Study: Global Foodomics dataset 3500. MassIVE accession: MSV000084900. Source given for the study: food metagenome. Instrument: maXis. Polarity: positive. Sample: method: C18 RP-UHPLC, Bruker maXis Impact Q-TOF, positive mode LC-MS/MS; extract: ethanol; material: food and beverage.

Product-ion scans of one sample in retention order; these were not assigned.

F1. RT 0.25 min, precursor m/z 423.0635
strong (>30%): 365.1045 203.0514
medium (5-30%): 366.1086 185.0406
weak (<5%): 367.1096 347.0948 244.0776 204.0560

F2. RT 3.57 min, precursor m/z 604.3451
strong (>30%): 243.1437 226.1177 187.1425
medium (5-30%): 390.2122 373.1848 245.1280 244.1473 217.1345 215.1371 198.1232 146.0914 120.0800
weak (<5%): 391.2137 227.1203 188.1469 129.0646 115.0863 101.0706

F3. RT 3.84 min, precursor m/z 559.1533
strong (>30%): 162.0537
medium (5-30%): 208.0577 190.0493 163.0565
weak (<5%): 334.0896 316.0833 209.0645 191.0552

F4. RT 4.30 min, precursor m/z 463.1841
strong (>30%): 463.1833
medium (5-30%): 147.0427
weak (<5%): 448.1635 447.1422 320.1900 287.1283

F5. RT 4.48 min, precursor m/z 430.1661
strong (>30%): 147.0423
medium (5-30%): 418.1440 218.1165 177.0547 148.0459 119.0491

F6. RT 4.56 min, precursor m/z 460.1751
strong (>30%): 448.1592 177.0533
medium (5-30%): 460.1756 447.1583

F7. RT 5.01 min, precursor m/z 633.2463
strong (>30%): 177.0531
medium (5-30%): 457.1969 440.1794 370.1408 369.1306 352.0840 351.0861 178.0556 145.0262
weak (<5%): 458.2005 439.1816 369.0919 326.0742 325.1032

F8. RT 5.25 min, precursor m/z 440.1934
strong (>30%): 177.0523 145.0259
medium (5-30%): 309.0687 308.0627 291.0613 178.0571 163.0377 149.0603 146.0319 117.0336

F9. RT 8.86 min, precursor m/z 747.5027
strong (>30%): 747.4951 621.4847 576.5078 575.5034 184.0706 148.9960
medium (5-30%): 745.4855 623.4999 622.4929 600.5099 599.4979 577.5102 573.4841 337.2759 313.2755 263.2395 239.2377 137.1306

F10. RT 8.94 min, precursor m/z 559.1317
strong (>30%): 559.1307
medium (5-30%): 357.0677 356.0709 301.0612 299.0607 223.0630
weak (<5%): 355.0690 287.0085 285.0083 283.0456 227.0413 225.0528 224.0659

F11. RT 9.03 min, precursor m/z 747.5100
strong (>30%): 576.5067 575.5044
medium (5-30%): 622.4909 621.4860 599.5045 577.5125 337.2726 313.2719 239.2371 184.0709 148.9961
weak (<5%): 600.5110 467.2503 263.2368 245.2273 137.1327 123.1156 109.0996

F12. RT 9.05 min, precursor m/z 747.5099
strong (>30%): 576.5057 575.5040
medium (5-30%): 622.4921 621.4845 599.4994 577.5114 337.2746 313.2737 263.2361 239.2381 148.9964 95.0851
weak (<5%): 600.5093 467.2522 245.2269 184.0716 137.1310 121.1009

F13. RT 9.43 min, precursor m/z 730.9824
strong (>30%): 730.9801
medium (5-30%): 602.5180 601.5110 600.5077 589.5208 184.0732 144.0786
weak (<5%): 573.4998 474.3846 263.2342

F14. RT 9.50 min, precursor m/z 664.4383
strong (>30%): 664.4385
weak (<5%): 661.4775 597.4176

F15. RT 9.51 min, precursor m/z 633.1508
strong (>30%): 633.1496
medium (5-30%): 361.0228 358.0694 357.0677 356.0700 355.0703 301.0595 300.0596 299.0612 285.0067 224.0631 223.0611
weak (<5%): 373.1032 359.0298 287.0063 286.0084 227.0387 225.0624

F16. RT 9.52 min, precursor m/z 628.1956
strong (>30%): 356.0688 355.0695 299.0608 285.0093 223.0621
medium (5-30%): 625.0320 371.0991 361.0250 360.0315 359.0261 357.0641 301.0634 300.0620 297.0810 281.0504 225.0407 224.0625 167.0532

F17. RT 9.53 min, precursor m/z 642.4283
strong (>30%): 642.4246
weak (<5%): 283.2669 144.0779

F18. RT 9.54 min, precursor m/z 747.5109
strong (>30%): 576.5074 575.5040
medium (5-30%): 622.4883 621.4858 603.5375 599.5025 577.5101 337.2711 313.2731 263.2342 239.2365 148.9965
weak (<5%): 467.2530 184.0702 137.1301 123.1162 109.0997 95.0852

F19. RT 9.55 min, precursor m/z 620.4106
strong (>30%): 620.4115 558.0168 540.0056 477.9888
medium (5-30%): 541.0125 475.9913 455.9901 415.9719 413.9772 393.9692 351.9601 331.9541 289.9419
weak (<5%): 559.0193 353.9528 333.9502 291.9380 125.9900

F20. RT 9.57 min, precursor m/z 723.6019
strong (>30%): 723.6018
medium (5-30%): 599.5032
weak (<5%): 600.5069 337.2714 263.2351 183.0398

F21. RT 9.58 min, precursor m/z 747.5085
strong (>30%): 576.5068 575.5032
medium (5-30%): 622.4886 621.4841 603.5358 577.5103 337.2708 313.2738 263.2350 239.2369 148.9968
weak (<5%): 604.5370 599.5021 384.3254 184.0735 137.1321 123.1151 95.0862

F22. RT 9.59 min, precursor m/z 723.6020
strong (>30%): 723.6016 599.5044
medium (5-30%): 600.5087 337.2729
weak (<5%): 721.4814 601.5137 597.4880 263.2367 245.2260 183.0414 161.1301 149.1320 148.9962 147.1145 137.1297 133.1021 109.1012 95.0858

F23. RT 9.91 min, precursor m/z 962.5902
strong (>30%): 962.5909
medium (5-30%): 681.3466
weak (<5%): 799.5303 791.4749 737.5265 684.3655 683.3604 682.3474 365.1092

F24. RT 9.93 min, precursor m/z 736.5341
strong (>30%): 736.5347
medium (5-30%): 599.5021 575.5086 498.3760 474.3766
weak (<5%): 619.4622 597.4817 576.5075 475.3790 306.2778 236.1479

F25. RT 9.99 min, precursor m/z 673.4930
strong (>30%): 673.4990 671.4856
medium (5-30%): 576.5079 575.5001 155.0092
weak (<5%): 573.4877 393.2577 391.2459 336.2235 335.2196 263.2314 239.2353

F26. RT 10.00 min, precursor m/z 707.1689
strong (>30%): 707.1700
medium (5-30%): 583.4705 561.4891 361.0261 357.0657 356.0690 355.0684 301.0575 299.0624 287.0042 223.0631 148.9949
weak (<5%): 562.4951 431.0825 373.0975 360.0306 358.0682 285.0059

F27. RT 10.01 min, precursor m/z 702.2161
strong (>30%): 359.0264 356.0680 355.0686 299.0597 223.0621
medium (5-30%): 575.4993 573.4881 430.0874 429.0884 371.1002 360.0294 357.0666 300.0601 297.0856 285.0096 281.0482 225.0404 167.0559

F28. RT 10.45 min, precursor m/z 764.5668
strong (>30%): 764.5663
medium (5-30%): 576.5068 575.5055
weak (<5%): 577.5106 482.3036 263.2368 239.2398 195.0013 184.0712 183.0396

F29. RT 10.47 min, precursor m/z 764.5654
strong (>30%): 764.5676 576.5082 575.5048
medium (5-30%): 577.5096 195.0010 184.0720
weak (<5%): 761.4357 578.5152 313.2722 263.2322 262.2534 240.2374 239.2353 185.0720 183.0389 148.9948 123.1149

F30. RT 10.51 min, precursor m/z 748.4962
strong (>30%): 746.4809 745.4789 621.4871 575.5032 148.9958
medium (5-30%): 748.4979 623.4948 622.4944 604.5322 601.5107 600.5085 599.5048 576.4999 561.4830 467.2554 301.2089 263.2523 262.2505

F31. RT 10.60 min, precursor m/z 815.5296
strong (>30%): 815.5293
medium (5-30%): 536.2938 535.2850
weak (<5%): 813.5934 813.5532 745.4764 681.5047 640.4949 639.5001 576.5099 575.5020 537.2936 507.2943 473.2978 359.2547 338.2741 337.2730 263.2349

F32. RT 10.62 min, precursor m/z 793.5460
strong (>30%): 791.5854 790.5831
medium (5-30%): 793.5444 617.5157 600.5123 599.5106 575.5051 337.2763 335.2579 263.2372 184.0728
weak (<5%): 338.2831 261.2231

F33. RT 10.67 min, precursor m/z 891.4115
strong (>30%): 724.4978 723.4941 148.9956
medium (5-30%): 745.4788 725.5018 598.4865 597.4841 576.5063 575.5074 467.2553
weak (<5%): 845.4039 746.4833 726.5118 577.5103 549.5355 548.5427 264.2684 167.0087

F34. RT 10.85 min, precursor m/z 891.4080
strong (>30%): 724.4996 723.4946 597.4858 148.9971
medium (5-30%): 745.4738 725.4996 598.4910 576.5078 575.5054 467.2533
weak (<5%): 746.4792 616.4901 599.4940 577.5057 461.2706 443.2460 167.0087

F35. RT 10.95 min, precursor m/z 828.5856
strong (>30%): 575.5069 337.2743 313.2737
medium (5-30%): 826.5840 745.4715 659.5247 577.5166 576.5074 421.2679 338.2732 314.2780 263.2372 239.2344 137.1331 125.0922 125.0698 124.0838 83.0839

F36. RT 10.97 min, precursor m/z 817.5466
strong (>30%): 817.5457
medium (5-30%): 537.3022 535.2888
weak (<5%): 815.6069 814.5815 814.5269 746.4854 642.5190 641.5090 576.5123 575.4990 538.3088 536.2938 507.2929 339.2929 338.2734 220.0310

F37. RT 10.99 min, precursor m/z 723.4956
strong (>30%): 723.4948 597.4860 575.5041 148.9960
medium (5-30%): 599.5010 598.4897 576.5065 467.2531 167.0058
weak (<5%): 615.4960 601.5178 600.5074 577.5096 461.2631 443.2495 263.2348 109.1003 95.0848

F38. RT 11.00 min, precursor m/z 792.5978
strong (>30%): 792.5974
weak (<5%): 575.5075

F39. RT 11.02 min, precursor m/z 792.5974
strong (>30%): 792.5973
weak (<5%): 482.3063

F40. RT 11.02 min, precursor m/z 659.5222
strong (>30%): 659.5239 657.5059
medium (5-30%): 319.2256
weak (<5%): 656.4993 377.2647 339.2885 321.2451

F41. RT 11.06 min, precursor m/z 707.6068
strong (>30%): 707.6062
weak (<5%): 705.5922 578.5121 561.4835 148.9963

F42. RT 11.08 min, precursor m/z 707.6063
strong (>30%): 707.6064
medium (5-30%): 705.5930
weak (<5%): 705.5010 705.4551 578.5136 148.9971

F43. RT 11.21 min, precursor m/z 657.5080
strong (>30%): 657.5087
medium (5-30%): 655.4949 375.2511 320.2286 319.2201
weak (<5%): 655.5617 339.2932

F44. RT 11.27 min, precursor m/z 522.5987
strong (>30%): 522.5963
weak (<5%): 381.3268

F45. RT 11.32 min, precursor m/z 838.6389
strong (>30%): 838.6398
weak (<5%): 835.6096 769.4778 613.4848

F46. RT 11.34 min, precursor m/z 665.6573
strong (>30%): 662.5453 648.6486 647.6472 383.3988 381.3847
medium (5-30%): 663.5432 663.4722 649.6515 551.3253 495.2621 384.4033 382.3846 367.3759 366.3696 364.3569 311.2952 117.1390 100.1127

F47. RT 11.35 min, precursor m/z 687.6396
strong (>30%): 687.6390
medium (5-30%): 685.4993 685.4332
weak (<5%): 685.5613

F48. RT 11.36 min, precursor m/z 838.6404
strong (>30%): 838.6407
weak (<5%): 835.6010 613.4755

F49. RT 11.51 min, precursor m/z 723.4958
strong (>30%): 723.4953 597.4861 575.5029 148.9961
medium (5-30%): 599.4957 598.4896 576.5072 467.2530 167.0077
weak (<5%): 685.4355 639.4975 615.4927 577.5114 468.2576 443.2531 263.2383 239.2358 109.1015

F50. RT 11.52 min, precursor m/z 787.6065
strong (>30%): 787.6014 187.0363
medium (5-30%): 786.0552 785.5759 624.5577 623.5537 205.0467 188.0366
weak (<5%): 785.4238 639.4968 601.5296 576.5176 575.5040 189.0455 184.0715 125.0776 124.0884 87.0570

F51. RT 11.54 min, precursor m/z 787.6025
strong (>30%): 787.5988 187.0348
medium (5-30%): 786.0441 785.5898 639.5054 623.5475 205.0454 188.0397 184.0739 124.0860
weak (<5%): 601.5152 599.5026

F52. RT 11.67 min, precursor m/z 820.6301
strong (>30%): 820.6282
weak (<5%): 817.6557 817.5498 575.4987 197.0799

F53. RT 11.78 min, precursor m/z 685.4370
strong (>30%): 685.4368

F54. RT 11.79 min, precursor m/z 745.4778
strong (>30%): 745.4768
medium (5-30%): 686.4434 685.4363 621.4824 601.5155 599.5010 489.2357 467.2539 325.2110 301.2121 148.9968
weak (<5%): 623.5021 622.4865 607.3892 551.3269 468.2586 465.2396 87.0558

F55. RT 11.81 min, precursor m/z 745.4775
strong (>30%): 745.4764
medium (5-30%): 685.4413 623.5033 621.4847 489.2372 467.2516 465.2323 325.2115 301.2099 148.9963
weak (<5%): 686.4362 622.4844 601.5112 490.2372 468.2642 443.2505 170.9750 87.0571

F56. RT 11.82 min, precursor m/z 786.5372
strong (>30%): 124.0848
medium (5-30%): 663.4528 575.5027 339.1660 187.0348 184.0709 125.0833 123.0909

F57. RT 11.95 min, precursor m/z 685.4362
strong (>30%): 685.4371 615.4960
medium (5-30%): 617.5023 616.5017
weak (<5%): 618.5094 325.2109 90.9765

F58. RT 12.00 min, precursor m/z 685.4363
strong (>30%): 685.4373
medium (5-30%): 616.4926 615.4982
weak (<5%): 617.5061

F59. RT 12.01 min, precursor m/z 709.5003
strong (>30%): 642.5162 641.5128
medium (5-30%): 643.5205
weak (<5%): 663.4525 559.5213 327.2265 325.2092 90.9800

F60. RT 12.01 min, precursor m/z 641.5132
strong (>30%): 641.5127
medium (5-30%): 311.2912 283.2644
weak (<5%): 639.6165 638.6077 312.3013 284.2639 237.1080 101.0716

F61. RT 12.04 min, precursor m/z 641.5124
strong (>30%): 641.5127
medium (5-30%): 638.6154 311.2872 283.2638

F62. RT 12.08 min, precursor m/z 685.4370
strong (>30%): 685.4372 616.4995 615.4975
weak (<5%): 618.5264 617.5049 359.2523 313.2771

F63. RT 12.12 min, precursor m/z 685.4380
strong (>30%): 685.4377
medium (5-30%): 616.5014 615.4991

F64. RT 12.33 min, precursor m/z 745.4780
strong (>30%): 745.4787
medium (5-30%): 489.2340 467.2536 465.2361 301.2109 148.9960
weak (<5%): 623.5008 622.4938 621.4871 601.5193 490.2408 468.2594 444.2535 443.2522 409.2101 325.2144 302.2139 170.9779

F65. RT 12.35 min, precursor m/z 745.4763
strong (>30%): 745.4776
medium (5-30%): 621.4863 489.2375 467.2575 465.2344 301.2091 170.9791 148.9980
weak (<5%): 623.5096 622.4936 601.5205 599.5037 490.2360 468.2557 466.2391 443.2550 409.2051 325.2129

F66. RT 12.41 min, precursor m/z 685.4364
strong (>30%): 685.4358
medium (5-30%): 683.6234

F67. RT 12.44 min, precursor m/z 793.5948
strong (>30%): 793.5977
medium (5-30%): 791.5527 514.3590 513.3557 491.3737 195.0970
weak (<5%): 792.0566 621.4855 600.5063 599.5051 492.3731 263.2371 109.1003

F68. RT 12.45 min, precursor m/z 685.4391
strong (>30%): 685.4374
weak (<5%): 683.4442

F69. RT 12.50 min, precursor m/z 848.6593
strong (>30%): 848.6606
weak (<5%): 249.1102

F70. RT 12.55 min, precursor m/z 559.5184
strong (>30%): 559.5165
medium (5-30%): 559.4169

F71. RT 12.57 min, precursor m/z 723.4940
strong (>30%): 723.4952 597.4852 148.9964
medium (5-30%): 685.4360 599.4939 598.4894 576.5049 575.5043 467.2561 443.2526 167.0053
weak (<5%): 686.4407 615.4960 577.5139 468.2550 461.2623 239.2358 149.9974

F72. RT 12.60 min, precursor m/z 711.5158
strong (>30%): 644.5340 643.5281
medium (5-30%): 645.5313
weak (<5%): 311.2914 90.9750

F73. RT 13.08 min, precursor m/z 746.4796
strong (>30%): 746.4835 709.3800 489.2387 148.9960
medium (5-30%): 710.3845 623.5033 622.5021 621.4838 602.5184 601.5203 600.5108 599.5066 468.2545 467.2556 325.2105 301.2114 170.9811 167.0084

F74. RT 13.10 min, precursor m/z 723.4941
strong (>30%): 723.4954 597.4865 148.9962
medium (5-30%): 615.4993 599.5024 598.4888 576.5085 575.5046 467.2506
weak (<5%): 601.5237 577.5125 468.2530 461.2673 443.2495 239.2364 167.0076 150.0044 95.0856

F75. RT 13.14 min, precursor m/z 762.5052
strong (>30%): 762.5062 719.4622 622.4898 621.4862 600.5065 599.5032 184.0723 164.0073 120.9646
medium (5-30%): 720.4637 623.4929 601.5124 457.2346 439.2221 263.2343
weak (<5%): 721.4693 440.2254 185.0757

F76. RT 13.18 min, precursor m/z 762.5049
strong (>30%): 762.5084 719.4653 621.4860 599.5034 184.0729 164.0074 120.9642
medium (5-30%): 759.5666 720.4698 623.4991 622.4899 600.5061 439.2220 339.1586 263.2341 185.0754 124.9985
weak (<5%): 123.1160
